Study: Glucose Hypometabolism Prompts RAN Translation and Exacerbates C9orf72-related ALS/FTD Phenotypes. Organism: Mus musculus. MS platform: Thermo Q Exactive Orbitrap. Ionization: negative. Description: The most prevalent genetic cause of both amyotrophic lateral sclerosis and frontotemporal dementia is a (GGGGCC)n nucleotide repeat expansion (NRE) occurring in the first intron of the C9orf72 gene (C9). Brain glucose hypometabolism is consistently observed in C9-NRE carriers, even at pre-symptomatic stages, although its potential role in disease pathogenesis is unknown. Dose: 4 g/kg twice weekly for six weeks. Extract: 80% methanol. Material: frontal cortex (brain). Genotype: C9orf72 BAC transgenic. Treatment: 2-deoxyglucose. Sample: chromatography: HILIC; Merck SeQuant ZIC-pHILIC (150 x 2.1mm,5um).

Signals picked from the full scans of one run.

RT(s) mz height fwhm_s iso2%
25 128.030 2.2e4 42 -
32 135.031 2.7e4 7 -
40 125.900 2.4e4 29 -
43 135.031 3.0e4 15 -
49 135.031 2.6e4 10 -
51 105.019 8.7e4 25 -
58 128.039 4.5e4 15 -
58 128.041 2.4e4 8 -
60 135.031 2.4e4 5 -
60 119.030 2.1e4 14 -
61 127.004 6.0e4 18 -
65 125.900 2.7e4 19 -
65 119.030 2.0e4 8 -
68 135.031 2.6e4 12 -
69 128.040 2.1e4 62 -
72 125.900 2.8e4 10 -
75 128.030 2.1e4 18 -
79 135.031 2.5e4 7 -
79 119.030 2.3e4 15 -
82 127.004 5.2e4 11 -
83 125.900 2.9e4 14 -
86 246.981 2.8e4 86 -
88 135.031 3.0e4 12 -
94 125.900 2.6e4 7 -
95 105.019 8.7e4 15 -
97 127.004 5.7e4 12 -
97 135.031 2.5e4 10 -
102 135.031 2.9e4 7 -
106 125.900 3.1e4 18 -
106 128.030 2.2e4 17 -
110 119.030 3.1e4 47 -
110 167.837 2.7e4 41 -
111 314.078 2.4e4 18 -
113 165.041 1.8e5 13 -
113 313.078 1.2e5 17 -
113 374.244 9.5e4 14 -
113 127.004 6.0e4 18 -
113 241.056 2.4e4 23 -
113 128.040 2.0e4 56 -
114 434.266 1.2e5 15 -
114 105.019 1.0e5 107 -
114 329.047 2.2e4 11 -
115 376.968 2.1e5 9 -
115 250.976 6.6e4 10 -
115 239.140 4.9e4 38 -
116 445.199 3.9e4 15 -
118 223.028 4.1e4 23 -
118 135.031 3.5e4 22 -
119 239.060 2.1e5 22 -
119 125.900 3.1e4 13 -
120 240.058 2.7e4 22 -
122 369.980 6.2e4 9 -
123 223.134 3.6e4 15 -
123 211.134 3.1e4 33 -
124 253.144 2.0e4 19 -
127 367.233 2.0e4 11 -
128 239.129 2.8e5 10 -
128 195.139 3.2e4 11 -
129 233.046 1.4e5 9 -
129 274.979 8.5e4 6 -
129 225.062 5.5e4 13 -
129 169.834 2.7e4 40 -
129 125.900 2.5e4 6 -
129 128.030 2.1e4 40 -
132 383.228 3.7e4 13 -
132 176.826 2.4e4 71 -
132 128.040 2.1e4 39 -
133 293.176 1.4e5 12 -
133 166.018 3.0e4 8 -
133 193.087 2.4e4 13 -
134 135.031 3.4e4 21 -
136 259.137 6.1e4 12 -
136 405.229 3.3e4 14 -
136 231.160 2.4e4 13 -
137 174.829 7.1e4 69 -
137 201.149 4.6e4 10 -
137 244.137 3.1e4 10 -
137 125.900 2.6e4 9 -
138 168.836 2.4e5 71 -
139 213.150 2.0e4 45 -
141 255.010 3.0e4 9 -
143 187.134 4.7e4 17 -
143 125.900 2.8e4 6 -
145 162.982 7.9e4 8 -
145 118.993 2.6e4 8 -
146 114.936 9.2e4 8 -
146 349.002 4.9e4 10 -
147 215.129 5.3e4 12 -
147 125.900 3.0e4 10 -
148 351.217 7.4e4 16 -
148 217.144 2.8e4 13 -
148 229.144 2.6e4 21 -
150 199.134 3.6e4 25 -
151 144.045 3.2e4 14 -
152 173.118 1.0e5 10 -
152 321.044 5.1e4 12 -
152 148.061 3.9e4 9 -
154 119.030 2.9e4 22 -
156 118.918 2.1e5 55 -
158 329.190 7.1e4 13 -
158 127.004 5.7e4 50 -
159 333.007 4.9e4 11 -
159 201.113 3.3e4 16 -
159 276.931 2.8e4 70 -
159 125.900 2.7e4 9 -
160 177.092 2.6e4 21 -
162 135.031 3.4e4 29 -
162 122.061 2.3e4 12 -
163 119.030 3.1e4 20 -
164 136.040 2.5e5 11 -
164 108.045 2.0e5 9 -
164 114.936 8.7e4 21 -
166 187.007 1.8e5 8 -
166 277.122 7.2e4 12 -
166 200.986 2.0e4 7 -
167 239.032 3.2e5 8 -
167 149.001 5.7e4 5 -
167 213.026 4.8e4 8 -
167 128.030 2.2e4 21 -
168 144.111 2.8e4 21 -
169 277.155 2.9e4 8 -
169 163.076 2.8e4 8 -
169 329.233 2.0e4 12 -
171 303.138 8.6e4 7 -
171 353.233 7.9e4 8 -
171 125.900 3.1e4 11 -
171 168.103 2.4e4 5 -
172 171.102 2.8e5 7 -
172 129.092 1.3e5 8 -
172 159.102 8.0e4 15 -
172 144.992 3.7e4 7 -
172 201.149 3.2e4 5 -
172 183.102 2.7e4 9 -
172 189.113 2.4e4 8 -
172 512.268 2.2e4 20 -
173 321.095 1.7e5 5 -
173 369.228 6.0e4 11 -
173 242.013 5.8e4 7 -
173 241.073 4.9e4 12 -
173 186.113 2.6e4 7 -
173 596.287 2.3e4 8 -
175 145.087 7.4e4 11 -
175 228.160 3.8e4 8 -
175 188.039 3.5e4 9 -
176 572.218 3.3e4 8 -
177 148.040 4.9e4 18 -
179 143.915 7.9e4 17 -
180 119.030 2.6e4 19 -
181 185.028 3.4e4 18 -
181 299.006 2.5e4 25 -
183 207.012 3.5e4 14 -
183 263.012 2.1e4 51 -
184 199.061 3.7e4 14 -
184 422.927 2.2e4 67 -
187 114.990 1.4e5 4 -
187 112.953 1.3e5 5 -
188 114.936 8.7e4 35 -
188 211.010 8.4e4 15 -
188 340.924 4.9e4 163 -
188 356.103 4.0e4 20 -
189 112.999 1.6e5 4 -
189 216.033 1.0e5 24 -
189 113.151 5.8e4 6 -
189 195.906 2.2e4 46 -
190 112.955 1.8e5 6 -
190 119.039 4.0e4 46 -
192 194.906 1.4e5 121 -
192 112.976 6.6e4 16 -
192 280.957 2.8e4 65 -
193 112.979 1.6e5 11 -
193 112.972 5.3e4 17 -
194 182.046 1.8e5 26 -
194 125.900 4.1e4 15 -
195 285.032 4.6e4 10 -
195 201.918 2.8e4 11 -
195 213.964 2.7e4 10 -
195 210.963 2.6e4 5 -
197 248.960 3.1e5 11 -
197 101.002 2.8e4 14 -
198 116.035 2.6e5 135 -
198 197.963 6.3e4 11 -
198 122.022 6.2e4 19 -
198 127.003 5.7e4 9 -
198 170.944 5.1e4 9 -
198 135.031 3.6e4 51 -
198 194.082 2.6e4 14 -
199 152.978 7.3e4 12 -
199 234.981 2.7e4 9 -
200 80.012 2.9e4 6 -
200 96.987 2.7e4 11 -
202 112.951 6.6e4 7 -
203 271.057 3.5e4 21 -
203 195.855 3.4e4 27 -
203 135.895 2.5e4 16 -
203 248.057 2.3e4 15 -
204 134.894 1.5e5 41 -
204 113.004 4.3e4 12 -
204 257.176 3.2e4 113 -
204 112.015 2.8e4 114 -
204 121.004 2.2e4 230 -
205 112.955 3.2e5 8 -
205 181.062 1.1e5 20 -
205 258.921 3.2e4 79 -
205 128.071 2.3e4 97 -
208 354.105 6.2e4 27 -
208 164.891 5.6e4 14 -
208 136.891 5.0e4 40 -
208 128.040 2.1e4 10 -
208 220.944 2.0e4 93 -
209 120.901 9.1e4 15 -
209 287.002 6.1e4 20 -
209 422.927 2.3e4 79 -
209 152.046 2.3e4 101 -
210 118.904 2.8e5 10 -
210 116.907 2.7e5 15 -
210 113.018 1.8e5 9 -
210 241.083 1.7e5 22 -
210 162.894 1.5e5 14 -
210 222.897 4.5e4 11 -
210 224.894 4.3e4 13 -
210 125.900 3.3e4 18 -
210 186.113 2.3e4 38 -
212 160.897 1.5e5 15 -
212 204.970 5.4e4 178 -
212 162.056 2.0e4 104 -
213 277.059 5.5e4 19 -
213 142.014 2.0e4 96 -
214 117.929 3.3e4 52 -
216 301.104 1.4e5 25 -
216 112.982 1.4e5 7 -
216 304.078 2.6e4 18 -
216 119.030 2.5e4 8 -
216 286.974 2.0e4 95 -
217 112.955 7.0e4 8 -
217 198.954 2.1e4 89 -
218 199.007 2.2e4 19 -
220 119.030 2.9e4 11 -
224 205.035 7.3e4 20 -
225 149.060 2.1e4 41 -
226 125.900 3.3e4 42 -
233 119.030 3.1e4 12 -
234 109.029 2.5e4 102 -
236 308.100 4.6e4 20 -
236 164.035 3.9e4 113 -
236 98.949 2.2e4 11 -
238 129.030 1.4e5 15 -
238 202.108 4.8e4 31 -
238 248.079 4.4e4 19 -
240 236.092 3.8e4 31 -
242 159.066 8.0e4 22 -
247 143.991 3.5e4 102 -
247 135.031 3.3e4 57 -
247 206.082 3.1e4 30 -
247 133.052 2.0e4 19 -
247 112.982 2.0e4 27 -
248 87.020 6.1e4 19 -
257 165.055 6.0e4 23 -
264 232.979 2.3e4 70 -
265 193.071 7.7e4 15 -
265 222.026 6.0e4 22 -
268 166.051 2.2e5 16 -
268 132.982 4.5e4 102 -
268 112.987 4.4e4 12 -
268 133.050 4.2e4 15 -
270 172.098 3.9e4 28 -
272 227.067 2.0e5 16 -
272 287.088 1.4e5 15 -
272 290.063 4.1e4 16 -
274 263.044 6.3e4 18 -
274 125.900 4.7e4 34 -
274 265.041 2.1e4 18 -
275 119.030 3.3e4 57 -
275 122.072 3.2e4 92 -
276 147.946 4.4e4 100 -
276 111.050 2.2e4 8 -
278 111.016 5.0e4 8 -
279 161.045 9.7e4 38 -
279 193.023 7.9e4 13 -
280 83.014 1.4e5 13 -
280 112.017 5.8e4 12 -
280 151.012 5.0e4 13 -
280 197.022 4.8e4 13 -
280 176.826 2.4e4 32 -
280 143.915 2.2e4 13 -
280 173.831 2.0e4 24 -
282 114.936 1.1e5 105 -
282 174.829 6.5e4 45 -
282 162.077 2.0e4 16 -
283 145.050 1.8e5 21 -
283 197.852 3.0e4 51 -
283 203.092 2.7e4 17 -
284 295.068 6.0e4 17 -
286 192.066 1.1e5 19 -
286 135.031 3.0e4 8 -
286 149.944 2.3e4 79 -
287 147.066 2.2e4 15 -
287 256.995 2.0e4 85 -
290 102.028 2.3e4 97 -
290 119.069 2.0e4 52 -
291 220.065 4.1e4 21 -
292 119.039 3.0e4 32 -
294 132.868 2.5e4 40 -
295 159.102 3.3e4 23 -
298 125.900 5.6e4 33 -
298 112.987 3.5e4 10 -
299 381.009 2.5e4 11 -
299 141.011 2.3e4 25 -
299 530.043 2.1e4 5 -
299 168.066 2.1e4 274 -
300 205.035 4.0e4 14 -
300 238.994 2.4e4 12 -
300 133.052 2.2e4 37 -
300 345.015 2.1e4 10 -
301 305.023 5.5e4 12 -
301 448.041 2.6e4 14 -
301 158.989 2.4e4 102 -
301 128.030 2.1e4 14 -
303 112.999 2.5e5 144 -
303 237.091 4.0e4 7 -
303 364.107 2.8e4 7 -
303 137.967 2.2e4 43 -
303 272.097 2.2e4 17 -
304 134.039 5.3e4 7 -
305 408.100 4.9e4 26 -
305 816.255 4.3e4 10 -
305 201.124 3.9e4 13 -
305 202.026 3.0e4 23 -
306 219.175 1.2e5 9 -
306 250.144 8.3e4 5 -
306 178.018 5.2e4 11 -
306 310.097 4.0e4 11 -
306 424.077 3.4e4 17 -
306 455.189 3.3e4 15 -
306 466.101 3.1e4 10 -
306 134.036 2.5e4 13 -
307 309.096 1.1e5 14 -
307 366.015 1.0e5 15 -
307 636.163 1.0e5 23 -
307 215.994 5.0e4 33 -
307 136.054 4.5e4 13 -
307 188.002 3.8e4 12 -
307 136.047 3.8e4 15 -
307 388.073 3.7e4 6 -
307 306.068 3.4e4 15 -
308 543.177 2.5e5 21 -
308 430.095 1.4e5 31 -
308 326.079 1.0e5 19 -
308 116.972 8.9e4 204 -
308 170.997 8.9e4 34 -
308 424.088 6.9e4 20 -
308 577.149 6.4e4 8 -
308 83.025 6.3e4 254 -
308 436.195 4.9e4 9 -
308 324.048 4.2e4 18 -
308 272.057 3.8e4 8 -
310 156.991 3.3e5 278 -
310 441.119 2.7e5 13 -
310 123.902 1.8e5 64 -
310 188.093 1.3e5 12 -
310 807.271 1.1e5 12 -
310 370.074 1.1e5 19 -
310 148.044 6.2e4 13 -
310 239.140 4.7e4 18 -
310 139.007 4.0e4 14 -
310 174.023 3.6e4 11 -
310 305.060 3.6e4 14 -
311 81.529 2.8e5 12 -
311 107.036 1.3e5 19 -
311 149.027 6.8e4 12 -
311 173.045 5.4e4 15 -
311 143.021 4.5e4 176 -
311 325.306 4.4e4 17 -
311 126.056 4.3e4 11 -
311 326.923 4.2e4 15 -
311 623.174 2.4e4 19 -
312 288.072 1.8e5 13 -
312 352.106 1.4e5 23 -
312 237.124 1.2e5 34 -
312 185.056 1.0e5 17 -
312 302.048 7.1e4 18 -
312 127.004 6.0e4 109 -
312 132.030 5.1e4 9 -
312 504.220 4.3e4 11 -
312 544.179 4.3e4 17 -
312 446.069 4.0e4 13 -
312 81.780 2.1e4 14 -
313 267.086 2.7e5 15 -
313 326.260 1.7e5 11 -
313 191.020 1.5e5 26 -
313 128.933 8.7e4 11 -
313 555.167 8.3e4 15 -
313 332.061 7.9e4 11 -
313 380.083 7.3e4 15 -
313 350.071 6.9e4 13 -
313 559.181 6.8e4 19 -
313 125.900 6.0e4 41 -
313 197.056 5.4e4 7 -
313 134.056 5.1e4 18 -
313 441.223 4.2e4 14 -
313 122.022 3.6e4 26 -
